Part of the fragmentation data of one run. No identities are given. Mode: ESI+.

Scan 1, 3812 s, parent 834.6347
strong (>30%): 389.304
medium (5-30%): 446.338 443.351 348.362 184.073 121.101 95.085 93.069
weak (<5%): 135.117 107.085

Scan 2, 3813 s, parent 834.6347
strong (>30%): 446.328
medium (5-30%): 816.718 392.293 389.307
weak (<5%): 693.637 474.471 472.397 444.458 443.354 418.321

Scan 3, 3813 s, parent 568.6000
strong (>30%): 568.601
medium (5-30%): 550.588 549.580 296.331 268.272 267.268
weak (<5%): 313.329 312.326 300.326 269.275

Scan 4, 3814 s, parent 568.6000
strong (>30%): 550.621 549.625 268.296 267.330
medium (5-30%): 313.368 312.362 301.361 300.361 296.351 269.276

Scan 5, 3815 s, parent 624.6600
strong (>30%): 607.715 606.764
medium (5-30%): 605.844 588.736 566.644 368.433 296.371
weak (<5%): 369.306

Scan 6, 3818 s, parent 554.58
strong (>30%): 536.570 535.597 309.278 297.334 255.232 201.126
medium (5-30%): 499.332 296.331 224.767 111.967

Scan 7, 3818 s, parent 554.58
strong (>30%): 537.580 536.637 519.603 201.139
medium (5-30%): 535.676 501.700 479.495 309.343 255.240 173.099

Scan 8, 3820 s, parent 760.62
strong (>30%): 619.688
medium (5-30%): 742.738 448.410 447.423 394.362 393.353 392.362 365.317 364.323 184.108

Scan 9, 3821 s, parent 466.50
strong (>30%): 448.539 298.347

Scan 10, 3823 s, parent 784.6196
strong (>30%): 395.351 339.289
medium (5-30%): 446.339 421.367 393.336 390.276 367.320 313.273 311.258 184.073

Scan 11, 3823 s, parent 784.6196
strong (>30%): 766.687 446.384 395.417 390.322
medium (5-30%): 643.677 474.401 472.418 418.338 392.331 364.320

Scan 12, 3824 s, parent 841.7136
strong (>30%): 823.829 184.046
medium (5-30%): 656.660
weak (<5%): 781.813 700.689 655.670

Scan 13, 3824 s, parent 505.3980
strong (>30%): 487.579
medium (5-30%): 488.518 469.493 295.335 193.200 165.207 137.147 125.104 123.145 109.097

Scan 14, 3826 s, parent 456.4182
strong (>30%): 338.418
medium (5-30%): 400.441 366.438
weak (<5%): 438.539

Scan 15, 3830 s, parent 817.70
strong (>30%): 184.073
medium (5-30%): 186.077 185.076 125.000
weak (<5%): 104.107 98.984

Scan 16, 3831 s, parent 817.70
strong (>30%): 799.751 184.075
medium (5-30%): 186.031 185.015
weak (<5%): 757.849 632.601 376.424

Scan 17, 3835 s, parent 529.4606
strong (>30%): 259.169 221.117 165.054
medium (5-30%): 204.138 203.106 175.111 147.044
weak (<5%): 277.180 205.142 135.080

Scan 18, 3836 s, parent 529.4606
strong (>30%): 473.424 259.230
medium (5-30%): 277.150 221.150
weak (<5%): 511.541 203.132 175.134 165.076 147.046

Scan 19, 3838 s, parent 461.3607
strong (>30%): 443.497 321.209 307.192 303.130 289.161 155.133 141.115 99.139 85.113
medium (5-30%): 149.100

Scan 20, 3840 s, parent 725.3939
strong (>30%): 708.451 707.824 351.337 333.300
medium (5-30%): 706.666 669.546 339.977
weak (<5%): 538.608 365.330 364.338

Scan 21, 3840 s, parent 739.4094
strong (>30%): 722.260 365.379 347.373
medium (5-30%): 720.802 614.816 340.038
weak (<5%): 683.502 615.809 593.555 264.320

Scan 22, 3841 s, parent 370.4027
strong (>30%): 352.430 338.415
weak (<5%): 174.215 132.164

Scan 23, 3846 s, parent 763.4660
strong (>30%): 746.289 407.381 389.394
medium (5-30%): 321.977 184.090
weak (<5%): 744.850 622.685 621.777 578.525 319.333

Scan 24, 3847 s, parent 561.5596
strong (>30%): 151.148 137.132 123.117 109.101 97.101 95.085
medium (5-30%): 183.138 165.163 113.059 111.116

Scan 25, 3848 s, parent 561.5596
strong (>30%): 543.595
medium (5-30%): 525.602 477.523 463.483 435.464 421.457 407.426 393.414 379.371 365.356

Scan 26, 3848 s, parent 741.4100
strong (>30%): 724.588 723.808 468.413 467.433 365.377 347.355
medium (5-30%): 723.097 566.637 552.688 339.913

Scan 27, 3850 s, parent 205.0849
strong (>30%): 184.154 171.191 149.132 137.907 135.116 135.080 121.101 108.054 107.085

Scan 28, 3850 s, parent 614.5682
strong (>30%): 551.594
medium (5-30%): 558.413 427.433 413.420 399.401 398.400 385.387 371.371 297.333 264.268

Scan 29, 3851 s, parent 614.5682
strong (>30%): 579.554 551.638 341.315 313.286
medium (5-30%): 597.558 596.709 595.660 558.448 550.702 371.324

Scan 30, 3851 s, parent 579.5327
strong (>30%): 267.261 239.221
medium (5-30%): 562.595 561.614 560.605 249.254 221.224 151.133 137.079 123.127

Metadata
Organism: Homo sapiens
MS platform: LTQ Orbitrap Velos
Study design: Primary human microvascular endothelial cells were infected with icMERS-CoV or mock-treated, and lipids were profiled over a 0 to 48 h time course. The design compares infected cells with time-matched mock controls to capture the host lipidome response.
This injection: treatment: mock infection; extract: MPLEx chloroform phase (lipids); time: 24 h; method: lipidomics, positive mode, HSS T3 column, LTQ Orbitrap Velos; material: primary human microvascular endothelial cells
Study: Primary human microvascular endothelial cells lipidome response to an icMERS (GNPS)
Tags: omics, lipidomics, MERS-CoV
